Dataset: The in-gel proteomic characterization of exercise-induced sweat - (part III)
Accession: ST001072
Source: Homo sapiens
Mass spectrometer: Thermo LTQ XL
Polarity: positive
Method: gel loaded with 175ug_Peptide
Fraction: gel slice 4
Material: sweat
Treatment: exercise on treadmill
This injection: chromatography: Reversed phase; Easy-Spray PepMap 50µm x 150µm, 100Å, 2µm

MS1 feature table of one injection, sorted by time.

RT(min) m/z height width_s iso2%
26.96 443.241 5.1e3 60 -
26.96 615.115 4.6e3 125 -
26.96 512.198 4.1e3 63 -
27.11 513.063 5.2e3 55 -
27.41 604.063 5.9e3 58 -
27.41 611.003 5.5e3 108 -
27.41 501.232 2.5e3 87 -
27.57 1435.754 6.7e3 26 -
27.57 1054.537 5.9e3 118 -
27.57 566.116 4.9e3 117 -
27.57 691.132 4.1e3 76 -
27.57 528.192 2.8e3 59 -
27.73 529.078 7.1e3 192 -
27.73 768.040 6.9e3 67 -
27.73 597.014 5.3e3 117 -
27.73 620.050 4.4e3 58 -
27.73 484.038 3.8e3 78 -
27.73 490.193 3.3e3 32 -
27.81 1022.527 6.1e3 30 -
27.84 356.070 4.9e3 158 -
27.84 455.098 4.3e3 49 -
27.95 738.133 5.0e3 58 -
27.95 626.976 5.0e3 121 -
27.95 611.033 3.2e3 103 -
28.07 605.352 5.6e3 48 -
28.07 488.272 4.7e3 66 -
28.07 1338.704 4.6e3 76 -
28.23 425.215 6.8e3 35 -
28.23 353.219 6.7e3 44 -
28.23 821.380 6.6e3 51 -
28.23 723.379 6.3e3 36 -
28.23 881.445 5.7e3 109 -
28.23 499.067 4.5e3 145 -
28.23 1235.640 3.9e3 36 -
28.23 412.220 3.8e3 51 -
28.38 559.125 7.1e3 85 -
28.38 368.193 4.5e3 106 -
28.38 827.127 3.9e3 50 -
28.38 515.331 2.5e3 71 -
28.53 513.063 3.9e3 86 -
28.92 708.122 4.6e3 88 -
28.92 413.266 2.8e3 51 -
28.92 509.052 2.8e3 70 -
29.07 858.104 5.5e3 201 -
29.07 633.108 4.6e3 218 -
29.07 633.088 4.1e3 88 -
29.07 357.177 4.0e3 201 -
29.07 647.068 3.5e3 51 -
29.23 372.225 5.5e3 46 -
29.23 740.074 4.5e3 136 -
29.23 513.314 4.4e3 61 -
29.53 383.974 4.2e3 221 -
29.53 355.234 3.6e3 79 -
29.53 682.892 2.6e3 46 -
29.69 527.044 3.9e3 94 -
29.69 796.102 3.0e3 88 -
29.69 460.036 3.0e3 46 -
29.69 350.035 3.0e3 149 -
29.84 720.086 4.6e3 218 -
29.84 913.110 3.9e3 89 -
29.84 620.050 3.8e3 74 -
29.84 356.070 2.4e3 47 -
30.00 441.025 3.1e3 89 -
30.00 411.012 2.5e3 131 -
30.16 440.973 6.1e3 84 -
30.16 739.082 4.3e3 120 -
30.16 565.260 3.8e3 75 -
30.16 586.062 3.3e3 122 -
30.31 531.057 3.2e3 94 -
30.67 915.125 5.2e3 191 -
30.94 1573.164 5.1e3 53 -
30.94 736.029 4.3e3 140 -
31.10 706.068 3.6e3 61 -
31.25 1042.591 6.9e3 46 -
31.25 759.888 6.4e3 55 -
31.25 527.098 4.5e3 210 -
31.40 778.362 3.3e3 76 -
31.71 1109.493 7.1e3 37 -
31.71 1312.562 5.1e3 53 -
31.87 376.900 4.1e3 179 -
32.18 389.182 4.3e3 106 -
32.18 525.029 4.0e3 85 -
32.18 389.251 3.5e3 48 -
32.44 872.373 3.5e3 76 -
32.65 361.025 2.7e3 121 -
32.80 384.188 5.4e3 53 -
32.80 766.404 4.6e3 39 -
32.97 1491.576 6.1e3 39 -
32.97 1488.259 4.9e3 46 -
32.97 1572.665 4.5e3 48 -
32.97 974.944 3.4e3 86 -
32.97 527.044 3.0e3 69 -
33.14 685.230 6.3e3 53 -
33.14 977.438 6.2e3 34 -
33.14 974.441 6.1e3 46 -
33.45 803.442 4.7e3 26 -
33.45 351.139 4.2e3 69 -
33.45 682.885 2.8e3 79 -
33.59 1109.791 4.1e3 7 -
33.59 1328.201 3.4e3 32 -
33.63 1109.454 5.3e3 20 -
33.65 473.283 5.9e3 67 -
33.65 968.437 4.8e3 11 -
33.70 428.287 7.1e3 14 -
33.72 650.362 3.4e3 54 -
33.75 1041.496 4.7e3 19 -
33.75 564.314 3.8e3 69 -
33.81 370.883 2.5e3 23 -
33.87 401.251 4.7e3 98 -
33.87 889.412 2.3e3 17 -
33.95 1521.822 3.5e3 29 -
33.95 690.246 2.0e3 30 -
34.01 416.178 2.9e3 19 -
34.04 591.224 3.4e3 7 -
34.10 360.029 4.1e3 372 -
34.10 402.964 3.6e3 18 -
34.16 704.091 5.6e3 33 -
34.18 418.278 6.4e3 24 -
34.18 1044.500 4.6e3 18 -
34.18 356.071 4.0e3 13 -
34.24 369.152 4.6e3 125 -
34.24 564.314 3.4e3 31 -
34.26 1168.647 5.0e3 30 -
34.26 351.139 3.6e3 59 -
34.29 889.411 4.5e3 22 -
34.39 393.298 6.7e3 194 -
34.39 650.362 3.3e3 40 -
34.99 351.007 6.3e3 183 -
35.43 1521.757 4.3e3 97 -
35.73 454.156 4.1e3 80 -
35.88 400.985 4.9e3 63 -
36.17 935.460 3.4e3 36 -
36.33 360.030 3.5e3 36 -
36.33 356.070 3.5e3 110 -
36.63 1551.740 4.5e3 74 -
36.94 394.935 3.3e3 65 -
37.10 646.318 4.2e3 74 -
37.55 458.984 5.9e3 311 -
37.55 589.284 3.6e3 110 -
37.71 454.156 5.6e3 55 -
37.86 461.023 5.0e3 194 -
37.86 440.990 3.8e3 111 -
38.01 1090.585 4.5e3 93 -
38.32 355.083 4.8e3 93 -
38.48 476.995 4.3e3 204 -
38.48 474.956 3.4e3 123 -
38.64 449.029 5.6e3 201 -
38.64 361.026 3.6e3 139 -
38.80 389.183 6.8e3 214 -
38.95 493.085 5.3e3 49 -
39.11 732.433 4.0e3 65 -
39.26 1109.539 6.8e3 117 -
39.26 420.985 5.1e3 267 -
39.26 430.194 4.3e3 56 -
39.57 376.991 3.4e3 167 -
39.57 377.978 2.8e3 56 -
39.88 360.029 4.6e3 177 -
40.04 400.985 3.6e3 238 -
40.04 608.413 3.4e3 65 -
40.19 626.424 5.6e3 229 -
40.19 422.980 5.1e3 347 -
40.35 443.012 6.3e3 219 -
40.59 415.037 5.9e3 454 -
40.59 454.156 4.2e3 164 -
40.59 508.962 3.5e3 107 -
40.74 530.236 7.1e3 98 -
40.74 563.294 6.9e3 61 -
40.74 489.278 6.7e3 135 -
40.74 1109.105 6.2e3 46 -
40.74 447.272 6.0e3 46 -
40.74 450.210 5.6e3 46 -
40.74 514.342 5.6e3 145 -
40.74 1114.595 5.5e3 60 -
40.74 702.313 5.4e3 83 -
40.74 768.343 4.8e3 126 -
40.74 1189.682 4.5e3 93 -
40.74 374.964 2.7e3 69 -
40.89 429.089 4.8e3 339 -
41.05 571.273 2.8e3 46 -
41.20 961.548 4.6e3 51 -
41.20 461.022 3.2e3 69 -
41.51 780.374 4.0e3 74 -
41.98 698.420 5.1e3 56 -
41.98 1708.519 4.4e3 38 -
42.14 715.447 5.0e3 47 -
42.30 1589.986 5.9e3 150 -
42.30 690.246 5.1e3 237 -
42.46 773.447 6.0e3 64 -
42.46 1705.024 5.8e3 93 -
42.46 1620.496 5.7e3 112 -
42.46 559.236 4.4e3 37 -
42.75 1708.264 4.0e3 84 -
43.05 1768.191 6.1e3 67 -
43.20 1589.742 7.2e3 95 -
43.20 1768.524 6.8e3 76 -
43.20 1395.631 5.7e3 105 -
43.20 1433.247 5.6e3 86 -
43.20 1668.750 4.6e3 114 -
43.36 1539.719 7.1e3 67 -
43.36 1498.951 6.8e3 125 -
43.36 1539.465 6.7e3 159 -
43.36 1559.256 6.6e3 131 -
43.36 688.330 5.5e3 103 -
43.36 1707.276 5.3e3 94 -
43.36 1557.726 5.0e3 74 -
43.36 1754.045 4.7e3 98 -
43.36 1034.498 4.6e3 85 -
43.36 852.299 4.3e3 75 -
43.52 1707.026 5.3e3 103 -
43.52 1626.746 5.1e3 86 -
43.52 1670.511 4.6e3 39 -
43.69 1668.502 5.8e3 89 -
43.69 1670.761 5.4e3 119 -
43.69 1709.509 3.6e3 104 -
43.86 429.089 4.6e3 322 -
43.86 1684.242 3.9e3 76 -
43.86 1499.701 3.1e3 56 -
44.01 1558.755 6.3e3 98 -
44.01 1034.834 4.8e3 38 -
44.16 1666.758 4.9e3 183 -
44.16 454.156 4.5e3 90 -
44.32 1666.266 5.4e3 76 -
44.95 400.985 3.6e3 165 -
45.19 905.681 6.3e3 51 -
45.34 922.443 6.9e3 64 -
45.34 1179.011 5.2e3 55 -
45.50 1066.534 6.1e3 64 -
45.50 1351.668 5.6e3 55 -
45.50 1726.894 5.1e3 74 -
45.65 393.054 7.0e3 148 -
45.80 661.364 5.1e3 150 -
45.96 1121.567 6.5e3 173 -
45.96 1291.632 6.2e3 73 -
45.96 1114.758 5.6e3 112 -
45.96 1427.857 5.4e3 139 -
45.96 473.283 4.7e3 287 -
45.96 836.496 4.5e3 65 -
45.96 590.326 4.3e3 176 -
45.96 1138.595 4.0e3 56 -
45.96 410.223 3.7e3 55 -
45.96 429.173 3.6e3 65 -
46.11 714.433 4.9e3 65 -
46.11 480.220 4.6e3 148 -
46.26 1198.585 4.9e3 36 -
46.41 1207.242 4.3e3 112 -
46.41 472.215 3.5e3 166 -
46.57 1450.374 7.0e3 56 -
46.57 1116.783 6.9e3 93 -
46.57 1143.598 6.8e3 65 -
46.57 1279.317 6.6e3 47 -
46.57 1206.292 5.8e3 102 -
46.57 740.467 5.5e3 102 -
46.57 732.368 4.3e3 102 -
46.57 585.300 3.6e3 121 -
46.57 685.230 3.6e3 103 -
46.73 1107.083 3.2e3 65 -
46.88 1154.898 5.7e3 84 -
46.88 659.242 3.9e3 56 -
46.88 1165.778 3.2e3 66 -
47.03 1017.044 4.9e3 148 -
47.03 1205.788 3.1e3 66 -
47.19 1110.182 5.8e3 83 -
47.35 356.070 4.2e3 178 -
47.51 400.985 4.2e3 247 -
47.51 682.895 2.3e3 65 -
47.66 1175.015 5.4e3 55 -
47.66 1201.574 4.4e3 65 -
47.66 1428.864 3.5e3 75 -
47.97 360.029 3.6e3 153 -
48.42 1431.995 4.4e3 97 -
48.42 1370.599 4.2e3 79 -
48.42 1442.373 3.5e3 70 -
48.48 1215.769 3.1e3 68 -
48.63 1201.910 5.8e3 153 -
48.63 1112.384 5.3e3 70 -
48.63 819.288 5.2e3 126 -
48.80 1554.032 6.2e3 61 -
48.80 1548.706 5.6e3 48 -
48.80 1602.388 5.6e3 86 -
48.80 1802.361 5.4e3 71 -
48.80 1480.676 5.2e3 86 -
48.80 1699.753 4.8e3 84 -
48.80 1162.032 4.4e3 52 -
48.80 1238.555 3.8e3 61 -
48.96 1161.528 6.8e3 43 -
48.96 1234.052 6.5e3 57 -
48.96 1151.099 6.4e3 57 -
48.96 1151.301 6.3e3 90 -
48.96 1481.009 5.3e3 92 -
48.96 1426.991 5.1e3 67 -
48.96 690.246 2.7e3 102 -
49.13 1446.625 6.6e3 70 -
49.13 1293.325 5.7e3 76 -
49.13 1293.075 5.2e3 48 -
49.13 407.167 2.2e3 47 -
49.43 1235.054 4.6e3 76 -
49.43 1700.426 3.5e3 57 -
49.43 1178.590 3.1e3 38 -
49.74 1202.696 3.0e3 51 -
49.90 454.156 5.1e3 18 -
49.90 1202.572 3.6e3 47 -
50.16 1385.837 4.4e3 17 -
50.16 1629.041 3.1e3 20 -
50.16 1416.599 2.7e3 65 -
50.22 581.277 2.7e3 21 -
50.25 1629.374 2.4e3 17 -
50.29 996.465 4.2e3 9 -
50.39 664.342 2.6e3 14 -
50.41 1366.852 4.1e3 14 -
50.43 1151.299 4.2e3 14 -
50.45 360.029 4.6e3 25 -
50.45 419.995 2.8e3 10 -
50.50 1112.781 3.9e3 13 -
50.52 1365.848 4.4e3 11 -
50.52 1045.567 4.0e3 14 -
50.52 357.067 2.2e3 20 -
50.56 1380.734 3.1e3 15 -
50.58 356.070 3.9e3 20 -
50.64 932.481 3.9e3 10 -
50.66 1314.705 4.1e3 9 -
50.68 383.266 3.5e3 15 -
50.81 1202.244 1.9e3 13 -
51.03 1603.432 5.2e3 18 -
51.09 413.267 4.0e3 43 -
51.09 682.907 2.4e3 24 -
51.09 357.067 2.4e3 20 -
51.09 991.521 2.3e3 15 -
51.11 1602.684 4.4e3 22 -
51.14 1366.352 2.8e3 9 -
51.17 1521.865 4.2e3 15 -
51.17 1282.745 3.4e3 24 -
51.17 685.231 2.7e3 18 -
51.20 361.026 2.1e3 13 -
51.23 879.441 2.0e3 13 -
51.28 454.156 2.9e3 18 -
51.28 819.287 2.2e3 11 -
51.32 400.985 5.2e3 88 -
51.32 419.995 2.2e3 15 -
51.39 1300.619 3.1e3 10 -
51.42 1197.612 3.6e3 32 -
51.44 1109.527 3.5e3 9 -
51.44 1300.289 3.3e3 11 -
51.46 1088.583 2.3e3 10 -
51.50 748.363 2.9e3 6 -
51.52 413.267 4.3e3 12 -
51.52 682.891 2.6e3 17 -
51.57 1439.369 4.0e3 15 -
51.62 1764.075 3.4e3 10 -
51.62 1309.693 2.4e3 13 -
51.69 1722.389 4.7e3 16 -
51.69 819.289 4.5e3 32 -
51.75 1286.546 5.9e3 13 -
51.75 1323.312 4.9e3 10 -
51.75 1323.062 4.4e3 11 -
51.75 1652.259 4.0e3 11 -
51.75 1145.534 3.3e3 9 -
51.76 528.193 5.0e3 47 -
51.76 1715.058 4.9e3 13 -
51.76 454.156 3.0e3 44 -
51.76 370.883 2.4e3 31 -
51.79 1763.743 4.8e3 13 -
51.79 1723.058 3.8e3 8 -
51.81 1715.392 4.8e3 37 -
51.81 1438.875 3.6e3 19 -
51.81 1737.379 2.1e3 6 -
51.83 740.468 3.8e3 6 -
51.83 1159.549 3.1e3 18 -
51.85 1714.725 6.7e3 23 -
51.85 1722.720 4.5e3 23 -
51.85 1287.048 4.2e3 32 -
51.85 1722.050 3.7e3 15 -
51.85 495.183 2.6e3 40 -
51.85 407.167 2.5e3 20 -
51.85 413.267 2.0e3 29 -
51.98 1600.341 6.4e3 24 -
51.98 659.241 4.0e3 33 -
51.98 879.441 3.9e3 26 -
52.06 685.231 3.8e3 26 -
52.06 1607.668 3.1e3 22 -
52.18 1116.183 2.6e3 22 -
52.23 1286.797 3.7e3 39 -
52.23 367.993 2.6e3 28 -
52.29 358.067 2.7e3 20 -
52.32 418.113 6.5e3 23 -
52.32 364.138 5.2e3 13 -
52.32 1382.844 3.9e3 15 -
52.34 364.120 4.6e3 10 -
52.34 428.108 3.9e3 17 -
52.34 518.078 2.6e3 22 -
52.37 1624.042 4.5e3 12 -
52.37 422.091 3.4e3 14 -
52.37 579.241 3.3e3 10 -
52.37 524.094 2.2e3 14 -
52.41 682.891 2.7e3 21 -
52.43 1623.374 4.6e3 19 -
52.49 351.177 6.5e3 24 -
52.52 1087.580 2.9e3 22 -
52.57 1593.679 5.3e3 18 -
52.57 1381.838 4.0e3 16 -
52.60 1197.613 3.2e3 13 -
